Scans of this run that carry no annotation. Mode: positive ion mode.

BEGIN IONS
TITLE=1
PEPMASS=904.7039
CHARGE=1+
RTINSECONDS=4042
183.996 999
845.708 794
844.751 599
763.717 110
886.961 97
843.756 92
592.500 89
861.730 87
520.596 71
721.679 69
846.633 53
594.572 36
END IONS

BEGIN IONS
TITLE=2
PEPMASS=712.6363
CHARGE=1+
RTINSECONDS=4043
467.403 999
439.373 789
495.434 755
523.465 477
95.084 338
109.100 279
211.203 163
183.172 155
123.115 132
155.141 106
239.234 98
137.131 88
97.100 86
111.116 41
165.162 31
END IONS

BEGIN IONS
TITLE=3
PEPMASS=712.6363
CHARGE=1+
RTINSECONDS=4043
467.454 999
495.502 849
439.413 698
523.518 646
694.688 43
551.556 30
END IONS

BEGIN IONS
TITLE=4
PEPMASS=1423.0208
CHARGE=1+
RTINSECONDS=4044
850.611 999
1405.680 872
849.560 722
876.737 710
821.511 685
848.707 573
822.536 548
834.679 481
1293.172 446
1180.007 394
1373.806 376
847.618 376
1084.807 375
1404.483 374
459.284 372
573.554 319
1217.067 311
854.957 309
812.594 308
1402.894 299
1387.307 267
582.829 265
933.869 247
548.688 247
940.790 229
555.434 226
878.595 214
1409.535 212
END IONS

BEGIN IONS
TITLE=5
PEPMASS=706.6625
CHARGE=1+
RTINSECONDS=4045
688.704 999
580.397 856
184.035 436
581.454 209
579.401 201
689.786 129
356.310 58
454.396 49
185.048 48
676.772 45
368.401 40
663.683 39
END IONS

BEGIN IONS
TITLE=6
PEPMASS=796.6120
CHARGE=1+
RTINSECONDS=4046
737.657 999
294.366 395
183.978 159
779.657 69
622.774 59
764.859 48
590.628 46
655.728 42
738.709 39
263.974 39
488.692 33
516.771 32
END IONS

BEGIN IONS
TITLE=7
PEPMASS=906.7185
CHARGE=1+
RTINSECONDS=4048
184.020 999
847.666 454
723.790 92
765.895 92
592.486 90
888.865 60
185.037 53
846.616 51
887.789 44
863.599 37
848.643 37
END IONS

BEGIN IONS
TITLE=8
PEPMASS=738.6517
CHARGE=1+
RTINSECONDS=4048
549.481 999
439.373 907
493.419 720
467.404 659
465.388 642
95.085 419
521.450 383
109.100 277
155.141 265
123.116 156
265.250 155
97.100 145
137.131 143
577.512 137
211.203 127
135.115 124
237.219 100
121.100 98
111.116 90
239.234 79
183.172 78
149.131 59
495.435 54
127.110 50
247.239 45
219.208 39
151.146 32
107.084 32
END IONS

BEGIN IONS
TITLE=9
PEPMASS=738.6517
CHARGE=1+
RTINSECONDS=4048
549.570 999
439.493 713
493.514 568
467.479 532
465.418 423
521.534 333
593.734 210
721.719 210
577.692 160
615.664 79
453.439 57
550.579 40
495.450 39
494.475 38
722.591 34
END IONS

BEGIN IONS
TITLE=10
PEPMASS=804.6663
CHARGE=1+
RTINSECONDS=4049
184.041 999
185.017 225
186.108 88
786.912 44
787.802 40
END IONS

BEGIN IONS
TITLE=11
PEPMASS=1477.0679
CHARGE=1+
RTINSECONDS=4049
274.965 999
601.510 457
602.515 396
256.956 119
184.070 70
278.933 62
1297.644 60
1268.987 59
275.968 53
95.084 49
265.243 46
764.666 44
263.234 42
403.752 42
429.486 42
262.062 39
116.884 37
109.100 37
350.927 37
538.449 36
217.058 36
304.919 35
538.512 32
533.072 32
END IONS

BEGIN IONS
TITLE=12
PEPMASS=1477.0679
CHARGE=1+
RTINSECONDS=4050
875.403 999
876.531 696
601.524 300
602.622 291
877.466 113
878.483 104
873.568 101
858.591 67
857.533 65
899.753 57
901.615 44
600.536 39
603.699 35
604.497 31
855.632 30
END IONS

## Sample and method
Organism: Homo sapiens
Acquired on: LTQ Orbitrap Velos
Preparation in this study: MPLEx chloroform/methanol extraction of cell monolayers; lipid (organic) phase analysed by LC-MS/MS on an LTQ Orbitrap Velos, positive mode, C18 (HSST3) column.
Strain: Calu-3
Treatment: mock infection
Time: 7 h
Method: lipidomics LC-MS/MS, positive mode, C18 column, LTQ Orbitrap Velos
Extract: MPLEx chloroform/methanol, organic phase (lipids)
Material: cultured lung cells, lipid extract
Project: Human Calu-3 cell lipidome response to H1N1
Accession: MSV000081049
